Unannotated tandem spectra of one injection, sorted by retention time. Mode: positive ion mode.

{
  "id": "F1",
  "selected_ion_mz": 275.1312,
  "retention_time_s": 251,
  "mzs": [229.135, 171.090, 172.098, 186.116, 211.121, 230.143, 159.092, 145.076, 213.139, 245.168, 146.081, 183.093, 273.159, 131.060, 119.059, 214.142, 133.074, 197.109, 227.154, 212.129, 142.955, 143.059],
  "intensities": [100, 40, 37, 34, 31, 24, 22, 22, 22, 15, 15, 15, 14, 13, 13, 13, 12, 11, 11, 11, 10, 10]
}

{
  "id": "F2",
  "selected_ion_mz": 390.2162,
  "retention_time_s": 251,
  "mzs": [243.151, 131.060, 244.154, 272.174, 255.150, 177.106, 146.085, 331.187, 273.176, 223.125, 227.159, 132.073, 215.153, 254.147, 188.090, 259.091, 265.108, 249.996, 275.147, 147.014, 195.070, 295.136],
  "intensities": [100, 46, 44, 25, 20, 20, 18, 15, 15, 15, 15, 14, 14, 13, 13, 13, 10, 10, 9, 9, 9, 9]
}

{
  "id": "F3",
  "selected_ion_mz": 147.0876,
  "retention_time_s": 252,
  "mzs": [132.069, 131.061, 119.061, 133.073],
  "intensities": [100, 51, 11, 7]
}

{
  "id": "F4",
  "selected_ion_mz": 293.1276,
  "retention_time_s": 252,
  "mzs": [247.100, 235.094, 248.103, 291.164, 119.062, 249.121, 197.108, 291.114, 195.060, 246.181, 224.119, 131.058, 190.073, 224.043, 155.056, 159.091, 272.965, 98.973, 133.067, 155.108, 195.118, 199.120],
  "intensities": [100, 50, 22, 14, 14, 14, 12, 12, 11, 11, 11, 10, 10, 9, 9, 9, 9, 9, 8, 8, 8, 8]
}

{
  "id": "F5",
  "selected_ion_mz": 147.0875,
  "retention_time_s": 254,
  "mzs": [132.069, 131.061, 119.060, 133.072, 104.049],
  "intensities": [100, 55, 13, 12, 6]
}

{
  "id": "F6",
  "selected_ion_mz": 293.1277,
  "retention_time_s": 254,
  "mzs": [247.098, 119.059, 235.104, 291.164, 248.100, 98.974, 185.932, 249.111, 129.044, 275.100, 146.058, 146.082, 132.088, 178.097, 277.111, 283.011, 221.121, 114.956, 123.083, 165.052, 175.069, 187.074],
  "intensities": [100, 27, 21, 14, 13, 11, 10, 10, 10, 9, 7, 7, 7, 7, 7, 7, 7, 7, 7, 7, 7, 7]
}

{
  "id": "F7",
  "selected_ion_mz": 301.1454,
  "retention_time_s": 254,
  "mzs": [185.107, 109.064, 133.076, 203.118, 283.145, 197.109, 132.067, 169.084, 173.109, 151.075, 111.043, 123.080, 183.093, 259.104, 145.075, 131.058, 110.069, 203.079, 186.109, 137.061, 241.132, 299.207],
  "intensities": [100, 76, 67, 66, 60, 49, 45, 37, 34, 31, 30, 28, 26, 26, 24, 24, 23, 22, 20, 19, 18, 18]
}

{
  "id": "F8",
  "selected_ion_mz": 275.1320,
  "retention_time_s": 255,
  "mzs": [229.136, 186.116, 171.093, 172.100, 211.125, 213.140, 230.138, 187.120, 196.101],
  "intensities": [100, 28, 18, 17, 15, 15, 11, 5, 4]
}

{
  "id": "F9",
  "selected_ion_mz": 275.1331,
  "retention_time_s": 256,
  "mzs": [229.136, 186.117, 171.093, 172.100, 213.140, 211.125, 230.139, 183.093, 196.101, 187.120],
  "intensities": [100, 30, 20, 20, 17, 16, 14, 5, 4, 4]
}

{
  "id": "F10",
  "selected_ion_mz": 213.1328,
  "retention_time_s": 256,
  "mzs": [132.958, 211.096, 114.947, 142.953, 150.970, 123.082, 211.128, 173.962, 155.976, 194.072, 131.952, 157.077, 149.960, 177.090, 197.100, 171.088, 158.095, 167.061, 183.054, 99.043, 121.104, 134.051],
  "intensities": [100, 81, 70, 57, 42, 31, 29, 28, 26, 26, 24, 24, 22, 22, 20, 20, 20, 17, 15, 14, 14, 14]
}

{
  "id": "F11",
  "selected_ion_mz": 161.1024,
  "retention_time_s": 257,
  "mzs": [132.068, 131.060, 145.075, 159.093, 119.061, 148.176, 133.076, 80.048, 146.101, 97.066, 98.986, 143.059, 120.069, 158.109, 109.094, 143.073, 115.050, 130.027, 118.068, 76.884, 146.080, 147.081],
  "intensities": [100, 59, 51, 20, 18, 17, 15, 13, 13, 13, 13, 12, 12, 11, 11, 11, 10, 10, 10, 10, 10, 10]
}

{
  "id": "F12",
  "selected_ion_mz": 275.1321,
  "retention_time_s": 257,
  "mzs": [229.135, 186.117, 172.100, 171.093, 211.125, 213.140, 230.138, 183.092, 196.099, 187.121],
  "intensities": [100, 33, 22, 21, 15, 15, 12, 5, 5, 4]
}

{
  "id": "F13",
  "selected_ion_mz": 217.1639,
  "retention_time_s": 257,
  "mzs": [132.068, 145.075, 132.958, 131.060, 142.952, 118.065, 188.073, 128.062, 119.060, 133.073, 98.975, 146.083, 150.969, 146.060, 114.946, 184.079, 156.082, 134.169, 147.108],
  "intensities": [100, 39, 23, 12, 12, 8, 7, 7, 7, 6, 6, 6, 6, 5, 5, 5, 5, 5, 4]
}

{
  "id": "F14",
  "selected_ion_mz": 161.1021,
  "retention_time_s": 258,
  "mzs": [132.068, 131.060, 145.077, 119.059, 146.084, 105.066, 159.091, 102.032, 130.064, 104.050, 153.138, 117.958, 121.010, 115.052, 128.903, 137.022, 147.014, 133.086, 118.060, 117.070, 101.052, 133.069],
  "intensities": [100, 44, 40, 26, 19, 18, 16, 11, 11, 11, 10, 9, 9, 9, 9, 9, 9, 9, 9, 8, 8, 8]
}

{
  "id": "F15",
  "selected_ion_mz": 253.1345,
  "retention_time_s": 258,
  "mzs": [132.956, 142.953, 191.971, 207.145, 144.070, 132.066, 133.077, 173.965, 114.948, 123.079, 107.086, 196.092, 131.065, 235.104, 111.081, 147.114, 149.958, 168.926, 168.068, 146.044, 150.967, 195.100],
  "intensities": [100, 49, 40, 33, 33, 32, 29, 27, 24, 23, 23, 23, 21, 21, 21, 21, 21, 20, 19, 18, 18, 17]
}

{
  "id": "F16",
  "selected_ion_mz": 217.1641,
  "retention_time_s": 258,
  "mzs": [132.068, 132.957, 145.077, 157.079, 142.953, 123.080, 114.948, 133.071, 98.974, 141.024, 158.085, 170.081, 146.083, 143.058, 119.063, 121.102, 171.096, 199.123, 156.079, 173.101, 172.101, 174.063],
  "intensities": [100, 65, 43, 35, 35, 24, 22, 20, 19, 17, 17, 15, 15, 14, 14, 13, 13, 13, 12, 12, 11, 10]
}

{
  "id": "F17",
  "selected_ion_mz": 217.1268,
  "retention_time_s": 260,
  "mzs": [159.093, 199.124, 157.077, 160.095, 184.101, 158.085, 169.077, 132.958, 132.068, 143.059, 200.127, 156.071, 173.110, 118.065, 183.092, 142.952, 171.090, 144.067, 172.100, 145.078, 131.058, 185.105],
  "intensities": [100, 40, 25, 23, 20, 17, 16, 15, 14, 13, 13, 11, 11, 9, 9, 9, 7, 7, 7, 7, 6, 6]
}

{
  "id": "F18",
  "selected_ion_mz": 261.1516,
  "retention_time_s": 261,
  "mzs": [133.076, 98.974, 132.072, 215.157, 131.062, 137.027, 134.080, 243.150, 141.018, 158.081, 259.147, 183.094, 148.060, 173.108, 200.987, 135.052, 181.069, 231.099, 119.060, 145.079, 152.126, 143.061],
  "intensities": [100, 47, 40, 35, 28, 27, 26, 24, 23, 23, 23, 23, 22, 22, 22, 18, 18, 17, 16, 16, 16, 16]
}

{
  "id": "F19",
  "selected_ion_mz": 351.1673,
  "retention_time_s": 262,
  "mzs": [253.108, 217.136, 131.066, 231.023, 235.085, 225.078, 291.100, 237.096, 147.094, 293.131, 221.080, 249.060, 335.102, 238.135, 183.116, 237.118, 254.899, 294.125, 80.075, 125.100, 149.022, 237.023],
  "intensities": [100, 84, 80, 70, 64, 59, 56, 53, 53, 48, 47, 47, 44, 44, 43, 43, 43, 43, 41, 41, 41, 41]
}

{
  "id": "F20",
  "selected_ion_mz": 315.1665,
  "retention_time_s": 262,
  "mzs": [297.199, 173.109, 249.065, 133.075, 203.120, 133.869, 199.094, 229.961, 119.062, 198.050, 157.081, 183.091, 224.229, 228.156, 277.051, 112.081, 203.012, 240.116, 215.128, 223.149, 227.114, 261.125],
  "intensities": [100, 84, 79, 62, 57, 41, 38, 37, 36, 36, 35, 34, 34, 34, 34, 34, 33, 33, 32, 32, 32, 32]
}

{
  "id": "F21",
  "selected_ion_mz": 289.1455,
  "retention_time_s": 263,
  "mzs": [159.092, 247.097, 243.151, 185.106, 183.091, 197.107, 287.141, 244.153, 183.057, 160.095, 132.068, 186.114, 119.059, 228.127, 203.108, 248.104, 198.111, 145.077, 173.071, 196.097, 273.120, 199.122],
  "intensities": [100, 49, 32, 22, 15, 15, 14, 13, 12, 12, 11, 11, 10, 10, 10, 9, 9, 8, 8, 8, 8, 7]
}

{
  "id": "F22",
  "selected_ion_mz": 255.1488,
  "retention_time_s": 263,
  "mzs": [132.959, 142.955, 173.964, 114.949, 130.964, 131.000, 150.969, 190.081, 131.056, 180.032, 119.088, 161.060, 167.970, 213.143, 123.080, 137.019, 149.067, 157.076, 205.111, 253.148, 160.088, 121.074],
  "intensities": [100, 71, 31, 27, 26, 25, 20, 19, 18, 18, 18, 18, 18, 18, 17, 16, 16, 16, 16, 16, 15, 15]
}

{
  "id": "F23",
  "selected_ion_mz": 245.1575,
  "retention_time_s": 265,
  "mzs": [119.061, 145.077, 129.053, 232.088, 243.108, 185.107, 227.119, 225.144, 200.094, 123.087, 171.097, 131.057, 149.958, 116.930, 169.083, 59.966, 177.051, 187.082, 191.121, 157.071, 181.160, 198.080],
  "intensities": [100, 67, 57, 49, 45, 43, 41, 41, 40, 39, 39, 36, 31, 30, 30, 29, 29, 29, 29, 28, 28, 28]
}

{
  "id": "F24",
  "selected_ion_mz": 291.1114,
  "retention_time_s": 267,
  "mzs": [247.097, 233.085, 248.103, 203.103, 249.111, 149.023, 119.060, 129.044, 159.089, 245.086, 243.182, 161.094, 185.927, 109.099, 121.030, 173.106, 243.147, 160.098, 273.112, 231.093, 285.105, 213.163],
  "intensities": [100, 28, 25, 25, 20, 20, 15, 13, 11, 11, 10, 10, 10, 10, 10, 9, 9, 8, 8, 8, 8, 8]
}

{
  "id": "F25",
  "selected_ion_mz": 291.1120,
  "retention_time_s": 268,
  "mzs": [247.099, 248.105, 243.149, 173.106, 233.084, 249.113, 149.024, 132.066, 167.922, 129.044, 203.104, 160.102, 127.076, 259.100, 176.039, 189.990, 183.914, 150.025, 213.059, 133.078, 165.045, 119.095],
  "intensities": [100, 100, 70, 53, 47, 45, 36, 33, 32, 30, 30, 29, 26, 25, 25, 23, 23, 22, 22, 22, 22, 21]
}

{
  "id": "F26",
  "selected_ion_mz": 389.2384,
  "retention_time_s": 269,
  "mzs": [387.233, 170.999, 133.076, 260.996, 387.168, 299.212, 192.995, 132.861, 278.029, 221.116, 289.136, 229.768, 145.019, 157.036, 199.090, 217.993, 227.951, 280.155, 349.100, 124.010, 135.050, 205.080],
  "intensities": [100, 50, 46, 44, 42, 39, 38, 36, 34, 33, 32, 32, 31, 29, 29, 29, 29, 29, 29, 29, 29, 29]
}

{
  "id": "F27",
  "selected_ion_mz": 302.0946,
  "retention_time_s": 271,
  "mzs": [259.099, 257.083, 285.078, 129.046, 215.155, 258.086, 160.100, 131.056, 159.092, 260.104, 145.078, 173.110, 216.162, 286.080, 119.061, 161.103, 233.165, 170.088, 221.098, 102.034, 130.046, 146.084],
  "intensities": [100, 98, 62, 31, 25, 21, 19, 17, 16, 16, 15, 12, 9, 7, 6, 6, 6, 5, 5, 5, 5, 5]
}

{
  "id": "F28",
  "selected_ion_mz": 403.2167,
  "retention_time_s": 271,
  "mzs": [331.209, 287.135, 219.097, 401.226, 326.121, 332.210, 265.115, 361.896, 255.150, 117.963, 189.979, 268.229, 303.113, 221.160, 133.076, 259.146, 131.957, 143.012, 131.061, 223.110, 228.940, 365.220],
  "intensities": [100, 21, 19, 17, 16, 16, 15, 14, 14, 14, 14, 14, 13, 13, 12, 12, 12, 12, 12, 12, 12, 12]
}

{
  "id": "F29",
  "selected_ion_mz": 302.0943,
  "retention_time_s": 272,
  "mzs": [257.082, 259.099, 285.077, 258.087, 129.045, 215.155, 131.060, 260.102, 145.075, 130.045, 159.092, 147.054, 172.100, 119.061, 243.110, 160.101, 275.089, 173.110, 174.109, 247.097, 283.174, 132.073],
  "intensities": [100, 85, 50, 36, 36, 34, 22, 21, 18, 17, 17, 15, 15, 14, 9, 9, 8, 8, 7, 7, 7, 7]
}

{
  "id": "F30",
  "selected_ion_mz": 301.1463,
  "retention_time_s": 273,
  "mzs": [259.098, 172.101, 243.115, 257.082, 173.106, 131.063, 129.046, 260.102, 133.075, 171.094, 225.107, 285.074, 145.075, 213.143, 258.092, 119.061, 146.082, 185.109, 215.156, 183.095, 301.146, 169.075],
  "intensities": [100, 98, 70, 58, 49, 28, 28, 27, 24, 22, 21, 19, 19, 19, 18, 17, 16, 15, 15, 15, 14, 13]
}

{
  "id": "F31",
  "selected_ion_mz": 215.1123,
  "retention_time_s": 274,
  "mzs": [172.100, 171.093, 157.077, 158.084, 132.959, 173.106, 197.108, 144.068, 114.949, 150.966, 142.954, 182.086, 200.098, 183.091, 181.077],
  "intensities": [100, 34, 17, 13, 13, 11, 11, 7, 6, 6, 5, 5, 4, 4, 4]
}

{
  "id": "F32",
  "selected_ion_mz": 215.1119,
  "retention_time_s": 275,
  "mzs": [172.101, 132.958, 171.092, 142.954, 157.077, 158.084, 114.948, 109.099, 137.096, 144.069, 132.070, 173.105, 156.068, 150.971, 197.108, 182.083, 169.077, 130.966, 159.090, 91.055, 119.061, 121.104],
  "intensities": [100, 43, 34, 29, 24, 22, 17, 15, 15, 13, 10, 9, 8, 8, 8, 8, 7, 7, 6, 5, 5, 5]
}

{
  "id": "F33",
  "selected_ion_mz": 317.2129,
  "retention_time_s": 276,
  "mzs": [299.212, 271.219, 300.216, 272.219, 145.075, 132.067, 146.079, 159.090, 133.078, 131.061, 185.108, 217.110, 225.135, 179.109, 271.273, 299.014, 222.107, 315.220, 211.121, 265.105],
  "intensities": [100, 46, 12, 12, 11, 9, 9, 9, 6, 6, 5, 4, 4, 4, 4, 4, 4, 4, 4, 4]
}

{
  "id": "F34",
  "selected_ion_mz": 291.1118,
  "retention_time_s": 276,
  "mzs": [247.099, 203.105, 119.058, 248.103, 249.111, 129.048, 149.024, 231.101, 289.148, 146.083, 185.926, 204.111, 289.115, 145.080, 152.077, 72.098, 161.071, 261.115, 274.972, 246.090, 246.174, 119.074],
  "intensities": [100, 44, 44, 40, 30, 23, 22, 21, 19, 18, 18, 18, 18, 17, 16, 16, 16, 16, 16, 16, 16, 15]
}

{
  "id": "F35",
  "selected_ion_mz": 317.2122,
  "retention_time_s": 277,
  "mzs": [299.215, 271.219, 300.214, 145.076, 132.064, 133.075, 131.059, 215.156, 173.027, 211.037, 248.113, 164.052, 197.114, 201.104, 255.137, 255.163, 172.101, 173.075, 159.091, 130.927, 131.980, 150.092],
  "intensities": [100, 55, 44, 34, 23, 22, 21, 18, 13, 12, 12, 12, 12, 12, 12, 12, 11, 11, 11, 11, 11, 11]
}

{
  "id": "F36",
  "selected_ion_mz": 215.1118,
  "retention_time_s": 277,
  "mzs": [132.959, 172.097, 142.954, 150.968, 171.094, 157.075, 114.945, 158.084, 155.976, 131.949, 159.094, 149.960, 137.095, 109.100, 148.980, 140.959, 120.060, 143.955, 215.110, 174.967, 90.946, 157.046],
  "intensities": [100, 61, 60, 27, 26, 22, 22, 20, 17, 17, 17, 15, 15, 14, 14, 14, 13, 13, 12, 11, 11, 11]
}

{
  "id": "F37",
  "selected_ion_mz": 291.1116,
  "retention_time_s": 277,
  "mzs": [247.098, 145.071, 133.077, 289.105, 243.154, 203.103, 231.095, 204.109, 249.110, 168.926, 225.142, 146.087, 161.020, 248.098, 149.022, 202.848, 251.116, 271.222, 191.922, 187.117, 289.149, 158.094],
  "intensities": [100, 19, 17, 17, 16, 15, 14, 13, 13, 13, 13, 12, 12, 12, 12, 12, 12, 11, 11, 11, 11, 11]
}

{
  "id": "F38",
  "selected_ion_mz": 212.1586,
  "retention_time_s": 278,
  "mzs": [137.096, 109.099, 132.958, 142.954, 114.947, 150.967, 135.112, 107.085, 168.075, 117.070, 185.072, 91.050, 151.111, 121.097, 172.097, 133.101, 210.087, 149.133, 195.074, 111.076, 159.121, 116.929],
  "intensities": [100, 93, 70, 69, 40, 37, 34, 30, 29, 26, 26, 26, 23, 23, 22, 21, 20, 20, 19, 19, 19, 18]
}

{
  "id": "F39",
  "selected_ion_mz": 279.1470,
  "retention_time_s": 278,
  "mzs": [163.073, 221.114, 203.107, 261.148, 124.049, 179.108, 98.978, 223.093, 204.113, 133.095, 162.061, 164.078, 121.062, 220.099, 245.058, 213.982, 214.129, 135.094, 141.019, 123.040, 137.059, 147.076],
  "intensities": [100, 77, 38, 38, 31, 26, 25, 25, 23, 18, 16, 16, 16, 15, 15, 15, 15, 15, 15, 14, 14, 14]
}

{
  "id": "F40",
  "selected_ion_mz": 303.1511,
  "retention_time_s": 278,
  "mzs": [259.098, 171.093, 119.062, 283.178, 260.102, 143.062, 301.222, 225.143, 161.071, 301.197, 147.092, 261.119, 285.195, 211.085, 145.076, 172.092, 198.113, 161.028, 285.238, 183.087, 197.107, 123.082],
  "intensities": [100, 76, 55, 44, 39, 31, 27, 27, 25, 25, 23, 22, 22, 20, 20, 20, 19, 19, 18, 17, 17, 17]
}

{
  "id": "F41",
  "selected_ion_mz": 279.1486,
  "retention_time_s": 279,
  "mzs": [221.113, 163.071, 98.970, 203.105, 261.146, 118.053, 123.046, 262.155, 222.112, 179.101, 264.131, 238.142, 116.129, 164.080, 129.070, 158.998, 123.079, 127.080, 210.094, 238.020, 239.110, 132.059],
  "intensities": [100, 69, 31, 26, 23, 22, 22, 21, 20, 18, 17, 16, 16, 15, 15, 15, 14, 14, 14, 14, 14, 14]
}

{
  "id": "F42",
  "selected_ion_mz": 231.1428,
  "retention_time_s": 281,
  "mzs": [173.108, 132.069, 146.084, 145.077, 158.084, 172.101, 159.092, 171.092, 131.060, 157.080, 174.111, 213.141, 183.093, 133.074, 184.101, 169.077, 198.117, 143.060, 147.085, 119.062, 186.119, 214.146],
  "intensities": [100, 74, 51, 43, 38, 37, 29, 24, 20, 18, 14, 12, 11, 10, 9, 8, 8, 7, 7, 6, 6, 6]
}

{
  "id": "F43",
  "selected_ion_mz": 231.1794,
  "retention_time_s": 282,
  "mzs": [132.068, 145.077, 131.061, 173.108, 146.085, 158.083, 172.097, 171.091, 133.073, 169.077, 159.092, 157.076, 144.067, 119.061, 213.136, 105.071, 147.093, 183.093, 186.114, 174.114, 156.071],
  "intensities": [100, 44, 34, 28, 16, 14, 12, 10, 9, 9, 8, 7, 7, 6, 5, 5, 5, 5, 5, 5, 4]
}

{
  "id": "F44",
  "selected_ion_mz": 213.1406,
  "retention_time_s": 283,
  "mzs": [132.959, 142.958, 150.970, 114.949, 98.970, 131.950, 172.101, 213.137, 90.942, 211.098, 158.082, 157.073, 140.959, 194.071, 111.044, 149.060, 173.963, 176.105, 143.079, 148.970, 137.099, 165.029],
  "intensities": [100, 64, 51, 45, 19, 19, 19, 18, 17, 17, 16, 16, 15, 14, 14, 14, 13, 12, 12, 12, 11, 11]
}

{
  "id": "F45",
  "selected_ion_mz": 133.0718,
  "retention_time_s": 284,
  "mzs": [133.076, 92.048, 131.063, 118.054, 104.044, 91.104, 117.044, 93.053, 56.011, 101.092, 106.069, 128.022, 117.010, 57.070, 52.083, 131.038, 101.128, 119.054, 113.092, 89.053],
  "intensities": [100, 21, 12, 8, 4, 4, 4, 4, 4, 3, 3, 3, 3, 3, 3, 3, 3, 3, 2, 2]
}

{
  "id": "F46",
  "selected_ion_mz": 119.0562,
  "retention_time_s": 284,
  "mzs": [119.060, 62.011, 91.053, 92.048, 110.108, 105.067],
  "intensities": [100, 13, 11, 10, 9, 6]
}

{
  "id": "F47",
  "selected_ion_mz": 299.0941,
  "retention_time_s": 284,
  "mzs": [239.083, 281.095, 211.087, 240.090, 253.102, 231.188, 282.105, 196.063, 266.074, 212.091, 194.121, 221.154, 179.060, 275.108, 109.064, 183.090, 147.074, 149.102, 158.085, 131.059, 147.052, 160.081],
  "intensities": [100, 34, 28, 27, 22, 15, 14, 13, 13, 10, 9, 9, 9, 9, 9, 9, 8, 8, 8, 8, 8, 8]
}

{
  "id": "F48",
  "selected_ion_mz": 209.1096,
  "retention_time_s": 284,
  "mzs": [151.110, 132.062, 105.066, 123.082, 95.090, 119.081, 195.101, 121.100, 143.069, 145.024, 175.046, 135.080, 167.065, 150.914, 107.062, 105.088, 111.091, 153.037, 120.979, 149.977, 103.957, 127.958],
  "intensities": [100, 62, 55, 50, 45, 43, 43, 43, 42, 42, 41, 41, 41, 40, 39, 38, 38, 38, 38, 38, 36, 36]
}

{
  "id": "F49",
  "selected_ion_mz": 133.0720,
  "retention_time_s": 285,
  "mzs": [133.076, 92.047, 118.054, 131.062, 93.053, 104.057, 111.049, 66.996, 83.025, 103.053, 119.045, 130.859, 81.998],
  "intensities": [100, 24, 9, 8, 8, 6, 6, 5, 4, 4, 4, 4, 4]
}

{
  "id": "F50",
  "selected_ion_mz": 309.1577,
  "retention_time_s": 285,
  "mzs": [253.105, 211.098, 210.088, 195.065, 181.083, 251.124, 254.114, 157.075, 255.108, 171.088, 123.036, 124.051, 275.059, 193.085, 185.105, 198.132, 197.030, 190.106, 103.978, 147.079, 235.092, 164.077],
  "intensities": [100, 31, 30, 24, 21, 20, 19, 13, 12, 12, 11, 10, 10, 10, 9, 9, 9, 8, 8, 8, 8, 8]
}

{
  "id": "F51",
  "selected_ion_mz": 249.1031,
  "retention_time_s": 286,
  "mzs": [203.107, 247.099, 123.079, 231.095, 178.920, 249.106, 167.914, 131.059, 191.033, 160.909, 168.924, 175.097, 121.008, 135.018, 137.024, 173.093, 173.046, 203.154, 123.011, 179.041, 129.073, 166.946],
  "intensities": [100, 34, 18, 17, 12, 12, 11, 11, 10, 9, 9, 9, 8, 8, 8, 7, 7, 6, 6, 6, 6, 6]
}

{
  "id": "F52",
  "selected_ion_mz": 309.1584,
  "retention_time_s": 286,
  "mzs": [253.108, 195.064, 210.086, 251.128, 181.083, 157.076, 254.110, 289.154, 152.042, 211.094, 182.086, 203.107, 235.101, 124.044, 249.110, 223.084, 307.143, 219.083, 266.077, 63.090, 209.116, 269.945],
  "intensities": [100, 31, 29, 27, 22, 17, 17, 14, 13, 13, 12, 12, 12, 11, 10, 10, 10, 9, 9, 9, 9, 9]
}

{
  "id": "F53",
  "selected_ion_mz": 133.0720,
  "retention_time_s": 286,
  "mzs": [92.049, 106.063, 118.055, 93.055, 131.057, 78.899, 130.129, 115.058, 108.133],
  "intensities": [100, 60, 48, 47, 30, 28, 25, 22, 11]
}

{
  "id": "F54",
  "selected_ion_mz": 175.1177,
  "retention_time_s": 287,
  "mzs": [132.068, 131.059, 145.078, 133.074, 146.083, 119.060, 161.029, 98.972, 119.088, 149.099, 123.079, 120.092, 115.031, 147.093, 88.920],
  "intensities": [100, 37, 21, 16, 9, 9, 8, 6, 6, 6, 6, 5, 5, 5, 4]
}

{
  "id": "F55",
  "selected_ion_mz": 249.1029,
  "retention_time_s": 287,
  "mzs": [203.105, 247.099, 193.056, 185.927, 168.922, 123.017, 131.060, 178.916, 204.110, 158.975, 167.916, 185.896, 247.144, 120.045, 149.910, 231.095, 115.069, 132.900, 179.968, 132.960, 161.106, 98.975],
  "intensities": [100, 47, 28, 24, 18, 17, 16, 15, 15, 15, 15, 14, 13, 13, 13, 13, 13, 13, 13, 12, 12, 12]
}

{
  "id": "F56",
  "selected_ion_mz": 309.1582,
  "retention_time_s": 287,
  "mzs": [253.105, 203.104, 249.108, 210.083, 220.108, 209.078, 177.997, 217.948, 124.050, 235.089, 210.939, 223.102, 111.010, 259.101, 234.090, 205.078, 247.136, 261.119, 290.144, 121.102, 245.136, 247.071],
  "intensities": [100, 89, 69, 67, 51, 50, 47, 47, 46, 45, 43, 41, 40, 40, 40, 39, 38, 37, 37, 37, 37, 37]
}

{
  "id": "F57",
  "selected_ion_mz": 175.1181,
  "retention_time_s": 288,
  "mzs": [132.068, 131.061, 133.072, 119.061, 145.078, 146.084, 98.975, 159.088, 115.052],
  "intensities": [100, 32, 14, 11, 10, 8, 7, 6, 4]
}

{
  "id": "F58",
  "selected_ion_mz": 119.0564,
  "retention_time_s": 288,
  "mzs": [92.049, 73.918, 102.032, 69.939, 107.107],
  "intensities": [100, 38, 35, 23, 13]
}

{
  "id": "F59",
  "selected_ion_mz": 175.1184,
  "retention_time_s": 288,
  "mzs": [132.068, 131.061, 145.077, 133.072, 159.091, 98.973, 119.059, 105.071, 143.038],
  "intensities": [100, 32, 12, 9, 6, 6, 5, 5, 5]
}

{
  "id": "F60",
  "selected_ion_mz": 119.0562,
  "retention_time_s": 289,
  "mzs": [92.048, 94.051, 91.068, 102.030],
  "intensities": [100, 38, 37, 23]
}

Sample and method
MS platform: impact
Study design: Marine sea surface water and sea spray aerosol samples were collected over a period of weeks in a mesocosm-type study (CAICE). Surface water was extracted on C18 or carbon (CARB) solid-phase filters and compared with aerosol samples by LC-MS.
Preparation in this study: Sea surface water extracted on C18 or carbon solid phase; aerosol collected as sea spray; injections of 5-20 uL; reversed-phase LC on Bruker maXis Impact QTOF.
Material: sea spray aerosol
Method: injection 10 uL
Extract: aerosol headspace collection
Study: CAICE CARB C18 Aerosol Headspace Samples Maxis Impact LCMS Runs
Tags: CAICE
Accession: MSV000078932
